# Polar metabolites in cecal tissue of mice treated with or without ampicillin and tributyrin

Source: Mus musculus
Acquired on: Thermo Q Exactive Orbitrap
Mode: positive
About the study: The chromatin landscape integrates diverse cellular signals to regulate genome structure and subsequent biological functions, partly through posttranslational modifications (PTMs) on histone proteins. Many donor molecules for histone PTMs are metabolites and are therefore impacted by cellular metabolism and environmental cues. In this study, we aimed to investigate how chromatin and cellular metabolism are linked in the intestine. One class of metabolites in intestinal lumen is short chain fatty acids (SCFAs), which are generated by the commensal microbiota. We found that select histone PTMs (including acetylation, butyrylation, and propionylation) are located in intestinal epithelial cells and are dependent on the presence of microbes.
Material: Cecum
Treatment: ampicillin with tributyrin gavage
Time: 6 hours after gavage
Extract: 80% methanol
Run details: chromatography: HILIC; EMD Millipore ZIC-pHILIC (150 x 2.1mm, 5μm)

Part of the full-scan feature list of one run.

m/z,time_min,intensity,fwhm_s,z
754.237,7.75,8.7e4,15,1
613.330,7.75,6.0e4,19,-
126.066,7.78,4.8e5,20,-
56.050,7.78,2.0e5,112,-
314.092,7.78,1.6e5,17,-
184.118,7.78,1.4e5,13,-
233.113,7.78,1.3e5,23,-
617.235,7.79,1.2e5,15,1
260.072,7.81,3.5e5,30,1
208.118,7.81,1.4e5,19,-
146.027,7.81,1.3e5,15,-
282.148,7.81,7.7e4,11,-
676.294,7.82,2.7e5,13,1
762.306,7.82,5.9e4,27,-
100.076,7.84,5.2e5,13,-
114.091,7.84,3.3e5,27,-
143.118,7.84,1.5e5,26,-
189.073,7.84,1.4e5,13,-
387.181,7.84,7.9e4,11,-
254.139,7.84,6.5e4,26,-
271.093,7.84,5.7e4,19,-
539.323,7.85,8.6e4,30,1
624.286,7.85,7.1e4,19,1
761.303,7.88,1.3e5,32,-
455.116,7.88,6.8e4,13,1
174.149,7.91,2.4e5,19,-
276.181,7.91,1.7e5,19,-
176.128,7.91,7.3e4,31,-
209.102,7.94,7.1e5,21,1
120.102,7.94,3.7e5,19,-
226.129,7.94,2.1e5,21,-
158.092,7.94,1.3e5,19,-
166.086,7.94,9.3e4,34,-
139.098,7.97,2.4e5,13,-
129.102,7.97,2.0e5,21,-
62.043,8.00,5.4e5,23,-
62.037,8.00,3.8e5,21,-
231.084,8.00,2.5e5,13,-
171.186,8.00,7.5e4,104,-
247.058,8.00,6.2e4,12,-
102.066,8.04,5.8e5,23,1
194.081,8.04,6.3e4,15,-
90.091,8.07,5.6e5,239,-
291.049,8.07,3.2e5,13,-
253.093,8.07,2.7e5,17,-
139.098,8.07,2.5e5,52,-
275.075,8.07,2.4e5,13,-
569.292,8.07,2.8e5,17,1
505.179,8.07,1.7e5,12,1
527.162,8.07,1.1e5,12,1
215.139,8.13,4.1e5,35,1
72.979,8.13,1.8e5,13,-
113.034,8.13,1.3e5,27,-
356.156,8.13,8.2e4,19,-
325.139,8.13,7.2e4,19,-
84.081,8.16,3.4e5,21,1
100.076,8.20,5.4e5,13,-
162.112,8.20,5.7e4,17,-
695.379,8.20,3.1e5,23,1
114.091,8.23,4.0e5,13,-
152.057,8.23,1.0e5,17,-
58.065,8.23,9.7e4,19,-
231.134,8.23,8.9e4,19,-
253.118,8.23,6.8e4,21,-
462.269,8.23,5.8e4,23,1
174.113,8.26,2.5e5,27,-
226.082,8.26,1.6e5,13,-
115.086,8.26,1.6e5,25,-
124.039,8.26,1.3e5,67,-
128.107,8.26,6.1e4,40,-
131.118,8.26,5.9e4,25,-
286.176,8.26,5.6e4,21,-
461.254,8.27,6.8e4,19,-
123.055,8.29,7.2e5,74,-
156.102,8.29,2.9e5,25,-
188.092,8.29,1.1e5,32,-
213.087,8.29,9.1e4,13,-
155.154,8.29,6.1e4,19,-
136.993,8.29,5.9e4,8,-
169.061,8.32,1.4e5,17,-
298.097,8.32,1.4e5,63,-
197.128,8.32,9.0e4,15,-
236.151,8.32,8.9e4,21,-
157.097,8.32,8.5e4,57,-
485.120,8.33,1.3e5,17,1
295.066,8.36,6.9e5,13,1
182.104,8.36,4.0e5,19,-
178.072,8.36,2.9e5,15,-
307.151,8.36,2.5e5,19,-
124.087,8.36,1.8e5,69,-
311.040,8.36,1.3e5,15,-
274.140,8.36,6.5e4,17,-
145.097,8.36,6.0e4,8,-
144.048,8.39,5.1e5,70,-
219.134,8.39,2.7e5,42,-
226.119,8.39,2.2e5,17,-
99.055,8.39,1.6e5,93,-
200.054,8.39,1.4e5,21,-
58.065,8.39,1.1e5,10,-
127.086,8.39,9.9e4,103,-
